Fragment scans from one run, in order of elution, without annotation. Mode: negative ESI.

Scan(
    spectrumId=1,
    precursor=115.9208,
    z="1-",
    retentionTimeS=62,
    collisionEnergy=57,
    mz_array=[99.926, 115.921],
    intensity_array=[100, 29]
)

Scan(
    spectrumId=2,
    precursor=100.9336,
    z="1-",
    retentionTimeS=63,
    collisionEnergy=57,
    mz_array=[99.926, 100.905, 100.926, 100.946, 100.961],
    intensity_array=[100, 11, 7, 10, 8]
)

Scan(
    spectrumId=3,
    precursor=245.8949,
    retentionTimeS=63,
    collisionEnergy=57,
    mz_array=[61.988, 104.911, 122.048, 199.902, 203.857, 245.895],
    intensity_array=[100, 6, 5, 15, 6, 41]
)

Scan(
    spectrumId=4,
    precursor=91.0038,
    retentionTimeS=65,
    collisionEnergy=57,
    mz_array=[54.979, 57.061, 63.981, 65.029, 79.031, 79.098, 81.009, 83.991, 85.038, 87.964],
    intensity_array=[74, 86, 95, 86, 95, 91, 100, 97, 83, 81]
)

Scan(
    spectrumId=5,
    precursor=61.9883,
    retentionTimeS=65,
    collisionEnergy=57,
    mz_array=[61.988],
    intensity_array=[100]
)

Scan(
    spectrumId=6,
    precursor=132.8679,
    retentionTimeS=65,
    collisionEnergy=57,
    mz_array=[84.004, 119.880, 126.951, 132.868],
    intensity_array=[1, 1, 1, 100]
)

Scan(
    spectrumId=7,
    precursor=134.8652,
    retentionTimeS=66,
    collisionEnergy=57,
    mz_array=[93.035, 134.865],
    intensity_array=[2, 100]
)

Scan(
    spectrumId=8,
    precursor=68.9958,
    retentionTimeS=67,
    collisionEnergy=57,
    mz_array=[68.996],
    intensity_array=[100]
)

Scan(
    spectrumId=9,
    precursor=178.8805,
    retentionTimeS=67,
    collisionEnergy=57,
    mz_array=[57.976, 114.936, 178.881],
    intensity_array=[100, 49, 78]
)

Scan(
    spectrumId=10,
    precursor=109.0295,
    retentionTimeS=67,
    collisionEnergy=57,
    mz_array=[102.921, 109.029],
    intensity_array=[6, 100]
)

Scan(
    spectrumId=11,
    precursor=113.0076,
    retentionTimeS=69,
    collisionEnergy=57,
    mz_array=[68.996],
    intensity_array=[100]
)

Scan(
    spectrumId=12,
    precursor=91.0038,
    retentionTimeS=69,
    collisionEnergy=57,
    mz_array=[74.930],
    intensity_array=[100]
)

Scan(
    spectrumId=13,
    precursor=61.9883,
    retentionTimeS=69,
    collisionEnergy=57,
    mz_array=[61.988],
    intensity_array=[100]
)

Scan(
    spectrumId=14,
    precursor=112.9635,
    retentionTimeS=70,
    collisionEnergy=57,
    mz_array=[68.996],
    intensity_array=[100]
)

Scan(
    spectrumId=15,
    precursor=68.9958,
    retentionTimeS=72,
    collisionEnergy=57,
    mz_array=[68.996],
    intensity_array=[100]
)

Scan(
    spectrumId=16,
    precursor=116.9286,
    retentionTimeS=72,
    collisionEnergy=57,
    mz_array=[73.030, 99.926, 116.929],
    intensity_array=[14, 76, 100]
)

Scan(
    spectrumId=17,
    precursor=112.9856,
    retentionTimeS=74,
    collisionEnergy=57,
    mz_array=[68.996],
    intensity_array=[100]
)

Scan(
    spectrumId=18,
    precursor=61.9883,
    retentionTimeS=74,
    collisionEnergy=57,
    mz_array=[61.988],
    intensity_array=[100]
)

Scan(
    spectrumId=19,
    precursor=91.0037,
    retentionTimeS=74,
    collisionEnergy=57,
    mz_array=[51.374],
    intensity_array=[100]
)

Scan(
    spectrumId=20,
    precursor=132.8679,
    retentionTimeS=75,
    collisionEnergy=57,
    mz_array=[68.394, 94.687, 105.031, 132.868],
    intensity_array=[1, 1, 1, 100]
)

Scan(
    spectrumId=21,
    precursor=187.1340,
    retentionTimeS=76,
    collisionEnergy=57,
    mz_array=[59.014, 61.988, 99.926, 115.921, 116.929, 141.868, 144.924, 159.879, 187.134],
    intensity_array=[5, 39, 75, 31, 15, 61, 6, 100, 10]
)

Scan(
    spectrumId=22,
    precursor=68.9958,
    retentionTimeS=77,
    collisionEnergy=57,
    mz_array=[68.996],
    intensity_array=[100]
)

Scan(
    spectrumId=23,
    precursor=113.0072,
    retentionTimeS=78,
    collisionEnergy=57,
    mz_array=[68.996],
    intensity_array=[100]
)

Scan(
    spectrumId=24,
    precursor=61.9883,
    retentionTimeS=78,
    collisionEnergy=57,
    mz_array=[61.988],
    intensity_array=[100]
)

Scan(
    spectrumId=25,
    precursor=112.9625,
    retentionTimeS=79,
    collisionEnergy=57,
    mz_array=[68.996],
    intensity_array=[100]
)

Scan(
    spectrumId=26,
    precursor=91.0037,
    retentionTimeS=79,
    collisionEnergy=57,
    mz_array=[51.916, 54.043, 79.729],
    intensity_array=[88, 100, 88]
)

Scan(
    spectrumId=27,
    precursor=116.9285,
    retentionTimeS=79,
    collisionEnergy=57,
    mz_array=[73.030, 99.926, 100.926, 116.929],
    intensity_array=[26, 67, 3, 100]
)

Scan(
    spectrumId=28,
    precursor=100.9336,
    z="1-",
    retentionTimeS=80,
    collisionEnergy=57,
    mz_array=[68.095],
    intensity_array=[100]
)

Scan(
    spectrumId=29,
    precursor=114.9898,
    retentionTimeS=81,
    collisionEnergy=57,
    mz_array=[68.996, 72.046, 97.932, 98.025, 99.926, 114.990],
    intensity_array=[100, 4, 7, 6, 5, 6]
)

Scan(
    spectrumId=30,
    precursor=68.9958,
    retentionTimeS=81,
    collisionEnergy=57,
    mz_array=[53.984, 68.996],
    intensity_array=[1, 100]
)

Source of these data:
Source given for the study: Eggerthella lenta
Acquired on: Thermo Q Exactive HF hybrid Orbitrap
This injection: chromatography: HILIC; ACQUITY UPLC BEH Amide (150 x 2.1mm,1.7um); strain: c; time point: TP3
Title: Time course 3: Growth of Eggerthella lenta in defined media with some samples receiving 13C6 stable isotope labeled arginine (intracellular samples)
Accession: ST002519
